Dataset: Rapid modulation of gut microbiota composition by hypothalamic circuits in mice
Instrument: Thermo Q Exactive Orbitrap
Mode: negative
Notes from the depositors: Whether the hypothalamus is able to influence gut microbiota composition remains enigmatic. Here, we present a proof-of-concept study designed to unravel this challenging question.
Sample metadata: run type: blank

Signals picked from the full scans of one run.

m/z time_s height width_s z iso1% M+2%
118.9054 93 3.5e5 13 - - -
85.0300 93 3.3e5 23 - - -
170.0469 93 3.1e5 13 - - -
116.9084 93 2.9e5 13 - - -
121.9454 96 7.4e5 20 - - -
273.0199 96 4.7e5 29 - - -
156.0062 96 2.8e5 20 - - -
80.9752 99 1.3e6 46 - - -
92.9287 99 7.7e5 26 - - -
173.0464 99 5.2e5 16 - - -
94.9258 99 5.1e5 39 - - -
137.0368 103 1.0e7 10 - - -
92.0076 103 1.8e6 36 - - -
126.9372 103 1.1e6 130 - - -
200.0320 103 7.6e5 13 - - -
115.0049 106 2.4e6 10 - - -
199.0078 106 3.8e5 10 - - -
71.0139 106 3.5e5 16 - - -
146.9671 109 4.7e6 23 - - -
207.0127 109 3.5e5 13 - - -
68.9958 112 8.8e5 29 - - -
91.0044 116 7.4e7 55 1 2 -
117.0206 116 2.6e6 10 1 5 -
160.8431 119 6.7e5 120 - - -
91.0014 119 6.2e5 45 - - -
89.0252 122 1.3e6 36 - - -
80.9753 122 1.3e6 32 - - -
171.0132 125 1.2e6 13 - - -
162.8402 132 6.8e5 120 1 4 -
161.0466 132 3.4e5 13 - - -
141.0205 135 5.3e5 13 - - -
66.0097 135 3.9e5 19 - - -
173.0464 138 2.4e5 13 - - -
68.9958 141 8.6e5 26 - - -
146.9672 151 5.0e6 42 - - -
94.9259 151 5.6e5 75 - - -
80.9753 154 1.3e6 68 - - -
82.9724 154 5.1e5 52 - - -
66.0097 154 4.0e5 20 - - -
86.0001 158 1.4e6 65 - - -
108.9032 158 2.5e5 120 - - -
91.0044 161 7.6e7 26 1 0 -
132.8691 161 1.1e6 100 - - -
132.9930 161 7.2e5 39 - - -
92.0077 164 1.7e6 58 - - -
164.0132 164 3.0e5 23 - - -
134.0504 167 9.9e6 13 - - -
128.0366 167 5.2e6 19 1 5 1
119.9483 167 1.6e6 26 - - -
170.0268 167 7.6e5 19 - - -
192.0085 167 4.3e5 16 - - -
219.0270 167 4.3e5 16 - - -
133.0470 167 3.9e5 16 - - -
194.9065 167 2.7e5 13 - - -
197.0454 167 2.4e5 16 - - -
133.9930 174 3.5e6 13 - - -
110.9771 177 7.3e5 13 - - -
146.9672 180 5.5e6 29 - - -
68.9958 180 8.3e5 29 - - -
121.9454 184 8.1e5 32 - - -
135.9221 184 5.0e5 113 - - -
61.9884 187 8.0e6 23 - - -
134.0505 187 7.4e5 13 - - -
91.0013 187 6.3e5 36 - - -
103.0047 187 5.9e5 35 - - -
83.0255 187 3.9e5 42 - - -
91.0044 193 7.8e7 45 1 2 -
132.9931 193 7.1e5 23 - - -
119.9483 197 2.4e6 39 - - -
86.0001 197 1.4e6 19 1 2 -
61.9883 200 1.2e7 19 - - -
182.9979 200 3.0e5 159 - - -
68.9958 203 8.2e5 16 - - -
61.9883 209 2.8e7 19 1 0 1
61.9883 213 3.4e7 16 1 0 1
146.9672 213 1.4e7 23 1 0 1
245.9844 213 5.9e6 16 1 3 1
149.9956 213 5.3e6 45 - - -
124.9853 213 5.3e6 16 - - -
162.9411 213 2.3e6 23 - - -
231.9438 213 8.4e5 23 - - -
214.8806 213 5.9e5 16 - - -
243.8993 213 4.2e5 16 - - -
132.9931 216 6.3e5 49 - - -
66.0097 216 4.6e5 58 - - -
357.9379 216 3.6e5 33 1 22 11
201.9840 216 3.4e5 20 - - -
146.0470 216 3.2e5 20 - - -
121.9453 232 7.5e5 23 - - -
80.9753 236 1.2e6 23 - - -
132.8691 236 9.4e5 16 - - -
82.9724 236 4.7e5 39 - - -
128.0366 242 1.5e6 36 - - -
121.9454 245 8.5e5 13 - - -
91.0015 245 6.0e5 45 - - -
68.9958 249 8.5e5 42 - - -
91.0044 255 7.8e7 52 1 0 -
149.9956 255 5.3e6 19 - - -
146.9672 258 7.3e6 19 - - -
119.9483 258 2.6e6 251 - - -
133.0155 258 1.1e6 48 - - -
68.9958 258 9.0e5 23 - - -
121.9454 258 8.3e5 13 - - -
132.8691 261 9.9e5 58 - - -
80.9752 265 1.2e6 42 - - -
182.9823 265 3.9e5 97 - - -
91.0044 268 7.9e7 29 1 0 -
137.0368 268 7.2e5 16 1 6 -
128.0366 271 1.6e6 68 - - -
121.9454 271 9.2e5 90 - - -
135.9221 271 5.2e5 78 - - -
82.9723 274 4.8e5 26 - - -
132.0315 281 2.5e5 19 - - -
61.9883 284 9.2e6 48 - - -
182.9980 284 3.0e5 61 - - -
86.0002 287 1.4e6 16 1 1 -
89.0251 287 1.1e6 52 - - -
68.9958 287 8.8e5 39 - - -
133.0154 290 1.1e6 10 - - -
82.9723 294 4.2e5 13 - - -
146.9672 297 7.6e6 52 - - -
83.0255 300 4.2e5 245 - - -
80.9753 310 1.2e6 13 1 3 40
151.0272 310 3.2e5 19 - - -
86.0001 313 1.6e6 32 - - -
132.9931 316 7.2e5 263 - - -
182.9977 316 2.6e5 80 - - -
80.9753 323 1.3e6 55 - - -
132.8691 323 1.0e6 48 - - -
182.9824 323 4.1e5 61 - - -
149.9956 326 5.3e6 186 - - -
86.0001 326 1.6e6 32 - - -
133.0155 326 1.1e6 68 - - -
68.9958 326 9.2e5 26 - - -
92.9287 326 6.5e5 254 - - -
135.9221 326 5.1e5 141 - - -
66.0097 326 4.8e5 39 - - -
94.9259 326 4.2e5 245 - - -
146.9672 332 7.6e6 23 - - -
169.0516 335 7.5e5 336 1 8 -
66.0097 335 5.6e5 77 - - -
160.8431 339 1.1e6 119 - - -
128.0366 345 1.7e6 48 - - -
96.0099 345 2.7e5 352 - - -
91.0043 352 8.9e7 16 - - -
61.9883 352 1.0e7 23 - - -
89.0251 352 1.1e6 39 - - -
68.9958 352 7.9e5 39 - - -
89.0251 364 1.2e6 13 - - -
124.9853 364 7.0e5 144 - - -
182.9981 364 2.7e5 42 - - -
128.0366 374 1.8e6 26 - - -
132.8691 377 1.2e6 32 - - -
133.0155 377 1.1e6 32 - - -
61.9883 381 1.2e7 35 - - -
146.9672 381 1.0e7 48 1 0 -
89.0251 381 1.3e6 16 - - -
140.9875 384 8.5e5 13 - - -
68.9958 384 7.4e5 19 - - -
91.0044 393 1.1e8 19 1 0 -
146.9672 393 9.7e6 74 - - -
514.2837 400 2.5e5 16 - - -
93.0086 403 1.1e6 45 - - -
273.0337 406 3.0e5 10 - - -
204.9250 406 2.6e5 241 - - -
128.0366 409 2.0e6 48 - - -
133.0155 409 9.1e5 22 - - -
121.9454 409 8.1e5 109 - - -
132.8691 419 1.6e6 64 - - -
182.9828 419 2.7e5 83 - - -
91.0044 422 1.3e8 41 - - -
248.0799 422 4.8e5 16 2 30 -
91.0015 425 9.0e5 25 - - -
91.0275 425 2.3e5 61 - - -
80.9752 428 1.0e6 41 - - -
133.0155 428 8.5e5 93 - - -
129.9770 432 3.4e5 173 - - -
226.9968 432 2.8e5 22 - - -
254.0153 432 2.6e5 22 - - -
128.0366 435 2.2e6 16 - - -
248.9219 435 9.8e5 180 - - -
136.8644 435 4.6e5 240 - - -
91.0278 435 2.5e5 10 - - -
161.8768 441 6.7e5 45 - - -
212.8853 444 2.4e5 99 - - -
214.8806 448 3.8e6 64 - - -
216.8769 448 9.9e5 61 - - -
241.8992 448 3.5e5 55 - - -
89.0251 451 1.8e6 80 - - -
132.8691 454 1.6e6 23 - - -
159.8797 454 1.3e6 45 - - -
128.0366 457 2.2e6 55 - - -
134.8662 457 9.5e5 221 - - -
82.9724 457 4.9e5 157 - - -
175.0257 461 4.5e5 125 - - -
188.8623 461 4.4e5 64 - - -
245.8948 470 3.5e5 103 - - -
132.8691 474 1.6e6 26 - - -
91.0277 474 3.1e5 42 - - -
193.8162 477 2.6e5 29 - - -
209.8343 480 2.5e5 29 - - -
255.8222 483 7.5e6 29 - - -
257.8192 483 7.2e6 32 - - -
197.8087 483 5.8e6 32 1 2 47
195.8116 483 4.8e6 26 - - -
259.8159 483 2.3e6 32 - - -
205.8403 483 8.5e5 29 - - -
224.8274 483 8.1e5 32 - - -
222.8303 483 8.0e5 32 - - -
207.8373 483 7.2e5 29 - - -
258.8187 483 5.2e5 26 - - -
201.8027 483 5.1e5 32 - - -
219.8458 483 4.8e5 35 - - -
256.8219 483 4.7e5 29 - - -
253.8267 483 4.2e5 32 - - -
221.8428 483 3.1e5 32 - - -
261.8129 483 3.0e5 29 - - -
226.8244 483 2.6e5 29 - - -
91.0275 486 2.9e5 51 - - -
91.0043 490 1.6e8 16 1 0 -
243.8993 490 8.7e5 109 - - -
315.8335 490 3.5e5 51 - - -
187.8619 493 1.8e7 83 - - -
189.8590 493 1.1e7 83 - - -
89.0251 493 2.1e6 64 - - -
191.8559 493 1.6e6 83 - - -
185.8665 493 1.1e6 83 - - -
141.8691 493 6.5e5 83 - - -
190.9293 493 6.0e5 109 - - -
143.8662 493 4.1e5 83 - - -
170.8718 493 3.3e5 109 - - -
180.9006 493 2.6e5 83 - - -
61.9883 496 1.2e7 58 - - -
132.8690 502 1.2e6 13 - - -
299.9717 502 2.7e5 13 - - -
320.0293 502 2.4e5 13 - - -
90.9814 506 2.9e5 54 - - -
214.8807 509 4.0e6 13 - - -
128.0366 509 2.5e6 38 - - -
159.8798 509 1.4e6 26 - - -
216.8774 509 1.2e6 13 - - -
161.8769 509 9.2e5 22 - - -
257.8193 509 6.0e5 10 - - -
143.8662 509 4.4e5 13 - - -
190.8595 509 3.3e5 13 - - -
61.9883 515 1.3e7 32 - - -
235.9539 515 4.2e6 13 - - -
137.1058 515 6.9e5 10 - - -
172.9588 515 6.4e5 32 - - -
283.0346 515 4.6e5 10 - - -
102.9578 515 3.8e5 131 - - -
236.9535 515 3.8e5 26 1 24 -
313.9310 515 3.6e5 13 - - -
237.9506 515 3.1e5 13 - - -
164.8371 525 1.2e7 10 1 3 14
80.9753 525 2.9e6 87 1 4 2
94.9258 525 1.4e6 13 - - -
160.8433 528 5.3e7 26 - - -
162.8403 528 5.1e7 22 - - -
158.8478 528 3.3e6 26 - - -
130.9585 528 2.8e6 22 - - -
92.9287 528 2.3e6 22 - - -
132.9556 528 1.1e6 22 - - -
223.9004 528 5.5e5 19 - - -
152.8849 528 5.5e5 22 - - -
150.8878 528 4.8e5 26 - - -
201.8028 528 4.6e5 19 - - -
108.9032 528 4.4e5 22 - - -
91.0275 528 3.1e5 48 - - -
96.9231 528 3.0e5 19 - - -
110.9003 528 2.5e5 22 - - -
210.8430 528 2.5e5 29 - - -
80.9753 531 1.2e7 13 1 1 40
208.9353 531 1.0e7 16 - - -
197.8087 531 4.6e6 19 1 2 46
210.9322 531 4.0e6 16 - - -
195.8116 531 3.7e6 19 1 2 -
161.8435 531 1.7e6 22 1 17 75
221.9033 531 1.6e6 19 - - -
173.0821 531 1.5e6 13 - - -
209.9348 531 1.0e6 16 1 14 35
70.9462 531 9.5e5 10 - - -
159.8463 531 8.1e5 16 - - -
220.9629 531 4.7e5 19 - - -
215.0334 531 2.5e5 19 - - -
212.9290 531 2.4e5 13 - - -
140.9771 534 6.3e5 10 - - -
160.8505 534 2.8e5 32 - - -
217.0489 534 2.5e5 13 - - -
91.0044 538 1.6e8 51 - - -
257.8192 538 2.2e6 22 - - -
255.8221 538 2.1e6 29 - - -
259.8159 538 7.8e5 16 - - -
160.8362 538 3.3e5 35 - - -
187.8619 541 1.5e7 13 - - -
189.8589 541 9.4e6 13 - - -
191.8558 541 1.3e6 13 - - -
188.8622 541 4.3e5 13 - - -
162.8480 541 2.4e5 19 - - -
89.0251 544 2.2e6 35 - - -
68.9958 544 4.3e5 32 - - -
90.9818 544 2.6e5 19 - - -
180.9006 544 2.4e5 16 - - -
91.0044 547 1.7e8 22 - - -
286.9117 547 2.0e6 13 - - -
93.0088 547 1.5e6 19 - - -
313.9308 547 1.5e6 13 - - -
288.9087 547 8.3e5 13 - - -
364.8894 547 3.6e5 13 1 23 50
124.9852 547 3.0e5 19 - - -
287.9112 547 2.7e5 26 - - -
250.0466 547 2.6e5 13 - - -
61.9883 550 1.3e7 10 - - -
154.0588 550 2.2e6 13 - - -
279.9300 550 3.3e5 13 - - -
328.0229 550 3.0e5 10 - - -
222.0457 550 2.8e5 10 - - -
91.0280 554 2.7e5 32 - - -
215.0334 557 1.6e6 13 - - -
159.8797 557 1.4e6 13 - - -
221.9033 557 5.2e5 35 - - -
217.0302 557 4.4e5 10 - - -
242.0522 557 4.0e5 13 - - -
170.8718 557 3.0e5 54 - - -
160.8432 560 2.3e7 16 - - -
162.8403 560 2.2e7 19 1 2 32
119.9483 560 1.6e6 32 - - -
158.8478 560 1.4e6 26 - - -
161.8769 560 8.9e5 26 - - -
166.8342 560 7.3e5 26 - - -
121.9454 560 5.2e5 32 - - -
102.9578 560 5.2e5 54 - - -
130.9585 563 9.8e5 29 - - -
161.8436 563 6.8e5 19 - - -
141.8691 563 6.5e5 26 - - -
132.9557 563 3.6e5 32 - - -
257.8193 563 2.4e5 19 - - -
187.8620 566 2.0e7 22 1 3 63
191.8559 566 2.0e6 22 1 3 -
185.8665 566 1.1e6 22 - - -
140.9873 566 9.4e5 45 - - -
143.8662 566 4.5e5 22 - - -
243.8993 566 2.5e5 16 - - -
61.9883 570 1.1e7 22 - - -
214.8806 570 4.1e6 22 - - -
128.0367 570 3.1e6 64 - - -
216.8773 570 1.1e6 22 - - -
190.9293 570 7.3e5 77 - - -
135.0326 570 5.0e5 564 - - -
241.8992 570 2.9e5 22 - - -
180.9006 570 2.4e5 38 - - -
186.8984 570 2.4e5 22 - - -
90.9811 573 3.4e5 38 - - -
237.9506 576 4.7e5 84 - - -
268.0156 576 3.9e5 13 - - -
157.9774 576 3.1e5 74 - - -
61.9883 579 1.4e7 26 - - -
235.9540 579 6.7e6 68 - - -
313.9309 579 1.0e6 84 - - -
236.9535 579 6.1e5 81 - - -
122.0869 579 5.3e5 19 - - -
310.9021 579 2.9e5 55 - - -
91.0003 582 4.7e5 61 - - -
91.0044 586 1.9e8 26 - - -
80.9753 589 1.3e6 87 - - -
232.9250 592 5.3e5 61 - - -
215.0335 592 2.4e5 13 - - -
190.0948 595 5.6e6 13 - - -
218.9639 595 2.2e6 61 1 1 2
172.9588 595 2.0e6 58 - - -
258.0810 595 7.1e5 16 - - -
248.0526 595 3.3e5 13 - - -
61.9883 598 1.2e7 32 - - -
128.0367 598 2.7e6 48 - - -
68.9958 598 3.7e5 13 - - -
91.0044 602 1.8e8 23 - - -
187.8620 605 8.3e6 13 - - -
162.8403 605 5.3e6 13 - - -
189.8590 605 5.1e6 13 - - -
90.9813 605 3.5e5 35 - - -
231.9321 611 1.2e7 35 - - -
187.9427 611 1.1e6 35 - - -
232.9322 611 1.0e6 35 1 20 -
248.9219 611 8.2e5 74 - - -
229.9375 611 5.2e5 35 - - -
249.9423 611 3.2e5 32 1 8 -
233.9304 611 3.0e5 35 - - -
203.9374 611 2.9e5 58 - - -
267.9526 611 2.4e5 35 - - -
390.8704 611 2.4e5 32 1 28 -
120.0712 615 2.9e5 13 - - -
91.0044 621 1.9e8 39 1 2 -
98.9499 621 3.5e5 39 - - -
146.9672 627 6.1e6 19 - - -
91.0275 627 3.6e5 58 - - -
128.9609 631 1.2e6 29 - - -
91.0016 637 1.4e6 26 - - -
146.9672 640 7.2e6 13 - - -
128.0367 650 3.0e6 32 - - -
68.9958 660 3.2e5 35 - - -
